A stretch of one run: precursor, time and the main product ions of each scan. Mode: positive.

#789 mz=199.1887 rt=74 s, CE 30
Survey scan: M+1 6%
Ion m/z, norm. int.
199.1889, 100
74.0966, 2
84.9600, 1

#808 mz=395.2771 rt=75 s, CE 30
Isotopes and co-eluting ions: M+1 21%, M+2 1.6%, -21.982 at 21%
Ion m/z, norm. int.
395.2771, 100
395.4016, 1

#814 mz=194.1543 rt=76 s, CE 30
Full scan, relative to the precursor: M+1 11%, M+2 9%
Ion m/z, norm. int.
194.1541, 100
135.0439, 4
104.0707, 2
98.0601, 2

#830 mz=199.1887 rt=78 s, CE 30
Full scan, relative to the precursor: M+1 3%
Ion m/z, norm. int.
199.1889, 100
74.0966, 1
84.9598, 1

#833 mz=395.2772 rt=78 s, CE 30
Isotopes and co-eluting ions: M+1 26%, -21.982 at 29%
Ion m/z, norm. int.
395.2774, 100
395.3264, 3

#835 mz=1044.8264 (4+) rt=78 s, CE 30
Ion m/z, norm. int.
866.3713, 100
120.0809, 73
923.5450, 70
1230.2074, 66
211.1443, 66
70.0653, 65
1384.7971, 58
86.0965, 55
360.1220, 53
183.1495, 52

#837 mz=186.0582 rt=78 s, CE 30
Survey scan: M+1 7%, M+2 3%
Ion m/z, norm. int.
186.0583, 100
106.0653, 6
168.0478, 2
93.0574, 1

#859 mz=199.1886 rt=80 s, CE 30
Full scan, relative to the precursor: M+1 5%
Ion m/z, norm. int.
199.1889, 100
74.0966, 2
84.9598, 1

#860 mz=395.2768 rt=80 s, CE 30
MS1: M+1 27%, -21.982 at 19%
Ion m/z, norm. int.
395.2773, 100
395.3250, 3

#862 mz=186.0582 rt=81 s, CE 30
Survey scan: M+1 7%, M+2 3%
Ion m/z, norm. int.
186.0583, 100
106.0653, 6
168.0477, 2
93.0575, 1

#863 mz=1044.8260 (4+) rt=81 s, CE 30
Ion m/z, norm. int.
866.3722, 100
120.0809, 78
1230.2073, 72
923.5436, 70
70.0653, 66
211.1443, 63
86.0966, 58
72.0809, 54
183.1494, 53
1384.7933, 52

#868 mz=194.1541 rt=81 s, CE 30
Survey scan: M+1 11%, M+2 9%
Ion m/z, norm. int.
194.1541, 100
135.0443, 4
104.0707, 2
98.0602, 1
129.0729, 1

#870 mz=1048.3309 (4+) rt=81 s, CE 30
Ion m/z, norm. int.
880.3870, 100
120.0810, 77
70.0653, 75
190.0533, 75
923.5403, 74
86.0965, 71
1230.2035, 68
1385.2964, 59
183.1493, 58
211.1445, 58

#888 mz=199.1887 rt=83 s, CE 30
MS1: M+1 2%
Ion m/z, norm. int.
199.1889, 100
74.0966, 2

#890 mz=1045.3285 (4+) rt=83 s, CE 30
Ion m/z, norm. int.
866.3726, 100
1230.2098, 64
120.0808, 57
86.0966, 56
211.1445, 51
1385.3003, 51
70.0653, 48
1384.8230, 48
1230.6957, 45
923.5458, 44

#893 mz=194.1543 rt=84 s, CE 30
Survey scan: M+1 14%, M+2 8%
Ion m/z, norm. int.
194.1541, 100
135.0443, 4
104.0708, 2
98.0603, 1
129.0730, 1

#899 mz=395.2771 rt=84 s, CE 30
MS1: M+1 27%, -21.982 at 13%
Ion m/z, norm. int.
395.2771, 100
217.7532, 1

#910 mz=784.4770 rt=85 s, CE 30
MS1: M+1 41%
Ion m/z, norm. int.
184.0735, 100
784.4764, 13
86.0965, 9
124.9998, 4

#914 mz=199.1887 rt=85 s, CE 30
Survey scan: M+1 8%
Ion m/z, norm. int.
199.1889, 100
74.0964, 1
100.0758, 1

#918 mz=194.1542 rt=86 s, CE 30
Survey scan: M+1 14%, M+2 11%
Ion m/z, norm. int.
194.1541, 100
135.0443, 4
104.0708, 2
98.0603, 2
129.0729, 1

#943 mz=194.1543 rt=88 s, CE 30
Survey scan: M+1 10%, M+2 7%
Ion m/z, norm. int.
194.1540, 100
135.0443, 4
104.0705, 2
98.0601, 1
129.0730, 1

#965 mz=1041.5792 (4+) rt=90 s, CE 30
Ion m/z, norm. int.
70.0653, 100
120.0809, 93
344.1284, 86
850.3737, 86
211.1444, 70
923.5454, 70
86.0965, 68
72.0809, 67
183.1494, 64
1230.7057, 62

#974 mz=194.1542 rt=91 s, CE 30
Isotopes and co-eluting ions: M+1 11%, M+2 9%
Ion m/z, norm. int.
194.1542, 100
135.0442, 4
104.0707, 2
98.0602, 1
129.0730, 1

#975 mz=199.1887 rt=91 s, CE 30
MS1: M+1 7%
Ion m/z, norm. int.
199.1890, 100
74.0964, 2

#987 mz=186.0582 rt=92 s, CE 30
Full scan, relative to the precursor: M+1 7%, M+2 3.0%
Ion m/z, norm. int.
186.0583, 100
106.0653, 6
168.0479, 2
93.0574, 1

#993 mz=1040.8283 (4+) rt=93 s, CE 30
Ion m/z, norm. int.
850.3755, 100
70.0653, 99
344.1278, 97
120.0809, 95
923.5444, 82
86.0965, 77
211.1444, 76
1230.2087, 75
72.0809, 74
183.1496, 72

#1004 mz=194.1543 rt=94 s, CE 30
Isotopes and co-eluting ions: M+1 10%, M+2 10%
Ion m/z, norm. int.
194.1542, 100
135.0442, 4
104.0709, 2
98.0603, 1
129.0726, 1

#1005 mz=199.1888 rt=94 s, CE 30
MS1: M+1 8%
Ion m/z, norm. int.
199.1889, 100
74.0964, 1
111.1169, 1

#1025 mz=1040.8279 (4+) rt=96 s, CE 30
Ion m/z, norm. int.
1384.7977, 100
850.3782, 99
120.0809, 91
1230.2036, 84
344.1270, 83
70.0653, 82
923.5417, 77
211.1443, 73
923.8722, 73
183.1494, 68

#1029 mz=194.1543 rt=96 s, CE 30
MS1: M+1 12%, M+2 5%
Ion m/z, norm. int.
194.1541, 100
135.0443, 4
104.0707, 2
98.0599, 1
129.0729, 1

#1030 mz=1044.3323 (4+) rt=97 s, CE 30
Ion m/z, norm. int.
864.3914, 100
1230.2050, 91
120.0809, 90
1384.7983, 84
70.0653, 77
211.1443, 76
1229.7089, 74
923.5420, 73
358.1430, 72
86.0966, 72

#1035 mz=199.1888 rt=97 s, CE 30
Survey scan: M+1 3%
Ion m/z, norm. int.
199.1889, 100
74.0965, 2
100.0760, 1

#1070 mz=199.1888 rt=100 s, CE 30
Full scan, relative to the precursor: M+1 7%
Ion m/z, norm. int.
199.1890, 100
74.0966, 2

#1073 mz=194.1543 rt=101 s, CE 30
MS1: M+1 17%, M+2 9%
Ion m/z, norm. int.
194.1542, 100
135.0441, 5
104.0709, 2
98.0604, 1
129.0729, 1

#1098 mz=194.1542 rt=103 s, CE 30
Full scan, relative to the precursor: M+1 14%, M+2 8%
Ion m/z, norm. int.
194.1541, 100
135.0441, 4
104.0707, 2
98.0603, 1
129.0728, 1

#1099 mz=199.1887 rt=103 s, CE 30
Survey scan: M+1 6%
Ion m/z, norm. int.
199.1889, 100
74.0965, 1
100.0755, 1
83.0855, 1

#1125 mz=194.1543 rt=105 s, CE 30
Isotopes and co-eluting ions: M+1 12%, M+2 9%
Ion m/z, norm. int.
194.1541, 100
135.0441, 4
104.0707, 2
98.0604, 2
129.0730, 1

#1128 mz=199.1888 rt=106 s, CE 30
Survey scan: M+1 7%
Ion m/z, norm. int.
199.1889, 100
74.0965, 1

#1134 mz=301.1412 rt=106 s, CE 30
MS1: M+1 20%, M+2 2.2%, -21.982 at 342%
Ion m/z, norm. int.
301.1428, 100
106.0651, 1

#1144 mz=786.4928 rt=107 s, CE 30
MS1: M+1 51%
Ion m/z, norm. int.
184.0735, 100
786.4924, 12
86.0965, 8
124.9999, 4
104.1072, 1

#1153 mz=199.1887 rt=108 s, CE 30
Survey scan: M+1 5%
Ion m/z, norm. int.
199.1889, 100
74.0965, 1

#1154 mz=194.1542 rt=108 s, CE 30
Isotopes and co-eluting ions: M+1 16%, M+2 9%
Ion m/z, norm. int.
194.1541, 100
135.0441, 4
104.0707, 2
98.0603, 1
129.0729, 1

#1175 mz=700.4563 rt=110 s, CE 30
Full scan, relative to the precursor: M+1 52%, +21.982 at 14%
Ion m/z, norm. int.
184.0736, 100
700.4545, 10
86.0966, 8
125.0000, 4

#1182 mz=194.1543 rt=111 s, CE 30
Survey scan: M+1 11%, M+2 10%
Ion m/z, norm. int.
194.1542, 100
135.0443, 4
104.0708, 2
98.0601, 1
129.0729, 1

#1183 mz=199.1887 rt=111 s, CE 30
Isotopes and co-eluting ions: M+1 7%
Ion m/z, norm. int.
199.1889, 100
74.0967, 2

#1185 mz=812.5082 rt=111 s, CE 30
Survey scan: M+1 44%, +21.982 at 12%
Ion m/z, norm. int.
184.0736, 100
812.5091, 13
86.0966, 9
125.0001, 5
104.1069, 2

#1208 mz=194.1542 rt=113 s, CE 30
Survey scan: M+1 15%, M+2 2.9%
Ion m/z, norm. int.
194.1542, 100
135.0443, 4
104.0706, 2
98.0605, 2

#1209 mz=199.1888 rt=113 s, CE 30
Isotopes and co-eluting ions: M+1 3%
Ion m/z, norm. int.
199.1889, 100
74.0967, 2

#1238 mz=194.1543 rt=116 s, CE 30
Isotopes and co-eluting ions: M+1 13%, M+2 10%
Ion m/z, norm. int.
194.1542, 100
135.0442, 4
104.0707, 2
129.0729, 1
98.0600, 1

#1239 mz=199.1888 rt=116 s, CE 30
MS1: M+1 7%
Ion m/z, norm. int.
199.1889, 100
74.0967, 2
100.0758, 1

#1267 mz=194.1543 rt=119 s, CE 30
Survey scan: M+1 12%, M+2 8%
Ion m/z, norm. int.
194.1542, 100
135.0443, 4
104.0708, 2
98.0603, 1
129.0728, 1

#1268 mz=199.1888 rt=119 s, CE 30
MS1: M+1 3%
Ion m/z, norm. int.
199.1891, 100
74.0964, 2

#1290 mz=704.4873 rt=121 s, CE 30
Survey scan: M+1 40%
Ion m/z, norm. int.
184.0737, 100
704.4888, 9
86.0966, 9
125.0001, 5

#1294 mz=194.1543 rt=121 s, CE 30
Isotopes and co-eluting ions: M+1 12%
Ion m/z, norm. int.
194.1542, 100
135.0441, 4
104.0706, 2
98.0599, 1
129.0731, 1

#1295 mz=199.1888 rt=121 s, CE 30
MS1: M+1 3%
Ion m/z, norm. int.
199.1889, 100
74.0965, 2

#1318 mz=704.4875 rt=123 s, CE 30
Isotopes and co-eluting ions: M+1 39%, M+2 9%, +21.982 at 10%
Ion m/z, norm. int.
184.0735, 100
704.4881, 10
86.0965, 9
124.9999, 5

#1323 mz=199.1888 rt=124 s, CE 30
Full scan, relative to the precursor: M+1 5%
Ion m/z, norm. int.
199.1889, 100
74.0965, 1

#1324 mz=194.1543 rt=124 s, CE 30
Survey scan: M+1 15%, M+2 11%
Ion m/z, norm. int.
194.1541, 100
135.0443, 4
104.0707, 3
98.0599, 1
129.0733, 1

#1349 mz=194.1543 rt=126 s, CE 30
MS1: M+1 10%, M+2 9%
Ion m/z, norm. int.
194.1542, 100
135.0442, 4
104.0708, 2
98.0601, 1
129.0732, 1

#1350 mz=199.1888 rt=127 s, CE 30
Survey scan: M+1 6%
Ion m/z, norm. int.
199.1889, 100
74.0966, 1

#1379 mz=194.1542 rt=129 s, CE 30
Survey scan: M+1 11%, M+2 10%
Ion m/z, norm. int.
194.1541, 100
135.0443, 4
104.0709, 2
98.0602, 1
129.0728, 1

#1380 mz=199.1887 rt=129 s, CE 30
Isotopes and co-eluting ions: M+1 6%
Ion m/z, norm. int.
199.1889, 100
74.0965, 2

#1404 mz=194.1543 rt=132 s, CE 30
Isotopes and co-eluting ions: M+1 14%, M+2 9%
Ion m/z, norm. int.
194.1542, 100
135.0444, 4
104.0708, 3
129.0732, 2
98.0604, 1

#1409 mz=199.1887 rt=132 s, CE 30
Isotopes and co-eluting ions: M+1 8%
Ion m/z, norm. int.
199.1890, 100
74.0965, 1

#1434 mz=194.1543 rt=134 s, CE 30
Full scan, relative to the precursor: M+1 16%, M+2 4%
Ion m/z, norm. int.
194.1542, 100
135.0443, 4
104.0710, 2
98.0603, 1
129.0731, 1

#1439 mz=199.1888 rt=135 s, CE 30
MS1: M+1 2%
Ion m/z, norm. int.
199.1889, 100
74.0965, 2

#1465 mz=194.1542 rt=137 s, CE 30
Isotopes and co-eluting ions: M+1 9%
Ion m/z, norm. int.
194.1541, 100
135.0442, 4
104.0710, 3
129.0728, 1
98.0600, 1

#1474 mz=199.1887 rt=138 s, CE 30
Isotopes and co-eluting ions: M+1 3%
Ion m/z, norm. int.
199.1889, 100
74.0965, 2

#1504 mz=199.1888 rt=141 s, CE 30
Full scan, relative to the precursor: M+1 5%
Ion m/z, norm. int.
199.1890, 100
74.0966, 1
100.0760, 1

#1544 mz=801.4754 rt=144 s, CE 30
Ion m/z, norm. int.
184.0735, 100
185.0769, 13
86.0965, 9
125.0000, 5
491.2621, 3
551.2836, 1
87.0998, 1
333.2038, 1
104.1071, 1

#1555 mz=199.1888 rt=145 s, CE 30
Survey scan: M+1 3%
Ion m/z, norm. int.
199.1889, 100
74.0964, 1
100.0757, 1

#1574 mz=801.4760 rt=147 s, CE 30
Ion m/z, norm. int.
184.0735, 100
801.4843, 38
185.0770, 14
86.0965, 10
125.0000, 5
491.2621, 5
551.2836, 2
333.2043, 2
104.1072, 1
87.0999, 1

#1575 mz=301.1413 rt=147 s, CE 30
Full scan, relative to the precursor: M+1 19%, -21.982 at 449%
Ion m/z, norm. int.
301.1425, 100
106.0653, 1

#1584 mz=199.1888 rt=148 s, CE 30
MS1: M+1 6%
Ion m/z, norm. int.
199.1890, 100
74.0967, 2
100.0755, 1

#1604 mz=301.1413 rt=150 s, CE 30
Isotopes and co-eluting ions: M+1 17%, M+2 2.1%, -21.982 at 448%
Ion m/z, norm. int.
301.1426, 100
106.0648, 1

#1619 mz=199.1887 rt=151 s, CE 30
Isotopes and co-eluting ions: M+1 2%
Ion m/z, norm. int.
199.1890, 100
74.0965, 2

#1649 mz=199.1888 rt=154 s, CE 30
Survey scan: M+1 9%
Ion m/z, norm. int.
199.1889, 100
74.0965, 2
100.0759, 1

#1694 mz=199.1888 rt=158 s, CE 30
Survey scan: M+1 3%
Ion m/z, norm. int.
199.1889, 100
74.0965, 2
100.0755, 1

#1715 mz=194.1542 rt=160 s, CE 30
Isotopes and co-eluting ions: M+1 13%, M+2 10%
Ion m/z, norm. int.
194.1541, 100
135.0443, 4
104.0707, 3
98.0601, 2
129.0728, 1

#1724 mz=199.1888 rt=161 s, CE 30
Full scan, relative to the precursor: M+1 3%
Ion m/z, norm. int.
199.1889, 100
74.0965, 2
83.0857, 1

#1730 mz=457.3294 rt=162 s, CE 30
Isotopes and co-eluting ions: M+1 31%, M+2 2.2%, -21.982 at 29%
Ion m/z, norm. int.
457.3294, 100

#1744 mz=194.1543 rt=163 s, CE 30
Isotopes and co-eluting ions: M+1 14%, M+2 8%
Ion m/z, norm. int.
194.1542, 100
135.0442, 4
104.0709, 2
98.0602, 1
129.0728, 1

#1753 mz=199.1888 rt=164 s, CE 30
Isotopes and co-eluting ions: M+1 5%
Ion m/z, norm. int.
199.1889, 100
74.0966, 1

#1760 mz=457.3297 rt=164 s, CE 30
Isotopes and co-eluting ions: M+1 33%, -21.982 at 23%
Ion m/z, norm. int.
457.3293, 100
219.0705, 2
352.9246, 1
128.4866, 1
146.6050, 1
204.2710, 1
164.3172, 1

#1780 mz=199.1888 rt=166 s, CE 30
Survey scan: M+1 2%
Ion m/z, norm. int.
199.1890, 100
74.0964, 1
100.0759, 1

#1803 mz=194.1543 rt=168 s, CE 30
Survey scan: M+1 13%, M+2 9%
Ion m/z, norm. int.
194.1541, 100
135.0440, 3
104.0708, 3
129.0732, 2
98.0601, 2

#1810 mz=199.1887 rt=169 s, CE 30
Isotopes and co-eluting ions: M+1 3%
Ion m/z, norm. int.
199.1890, 100
74.0966, 2
100.0757, 1

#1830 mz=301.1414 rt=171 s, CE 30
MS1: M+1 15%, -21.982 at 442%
Ion m/z, norm. int.
301.1425, 100
106.0655, 1

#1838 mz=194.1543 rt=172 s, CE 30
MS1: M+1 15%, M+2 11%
Ion m/z, norm. int.
194.1542, 100
135.0442, 4
104.0707, 2
98.0603, 2
129.0733, 1

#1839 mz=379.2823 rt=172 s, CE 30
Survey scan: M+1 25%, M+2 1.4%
Ion m/z, norm. int.
379.2822, 100

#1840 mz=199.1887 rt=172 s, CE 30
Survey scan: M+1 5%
Ion m/z, norm. int.
199.1888, 100
74.0966, 2

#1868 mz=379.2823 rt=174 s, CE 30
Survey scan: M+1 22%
Ion m/z, norm. int.
379.2824, 100
304.2183, 1

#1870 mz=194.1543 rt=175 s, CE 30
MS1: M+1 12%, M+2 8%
Ion m/z, norm. int.
194.1541, 100
135.0440, 4
104.0707, 3
98.0600, 2
129.0730, 1

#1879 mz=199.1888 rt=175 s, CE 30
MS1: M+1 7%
Ion m/z, norm. int.
199.1889, 100
74.0965, 2

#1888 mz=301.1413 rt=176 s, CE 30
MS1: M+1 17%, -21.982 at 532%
Ion m/z, norm. int.
301.1425, 100
106.0649, 1

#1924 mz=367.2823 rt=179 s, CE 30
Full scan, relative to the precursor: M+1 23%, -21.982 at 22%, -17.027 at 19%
Ion m/z, norm. int.
367.2822, 100

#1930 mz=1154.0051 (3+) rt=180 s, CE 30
Ion m/z, norm. int.
372.1589, 100
86.0965, 66
485.2430, 55
390.1694, 44
354.1484, 23
289.1217, 23
1304.2964, 21
1479.8656, 20
604.2998, 20
120.0809, 20

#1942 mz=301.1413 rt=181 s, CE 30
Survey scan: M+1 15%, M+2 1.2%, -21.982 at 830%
Ion m/z, norm. int.
301.1428, 100
106.0653, 1

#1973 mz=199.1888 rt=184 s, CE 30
Ion m/z, norm. int.
199.1890, 100
74.0965, 2

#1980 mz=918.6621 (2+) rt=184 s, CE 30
Ion m/z, norm. int.
221.1538, 100
601.4255, 61
583.4152, 33
165.0912, 24
602.4288, 20
491.3525, 14
584.4190, 12
203.1433, 12
222.1571, 11
367.2643, 9

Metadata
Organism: Arabidopsis thaliana
Acquired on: Thermo Q Exactive HF hybrid Orbitrap
Material: plant tissue
Method: lipidomics, CSH C18, positive mode
Dataset: Arabidopsis Nit1 knockout metabolomics
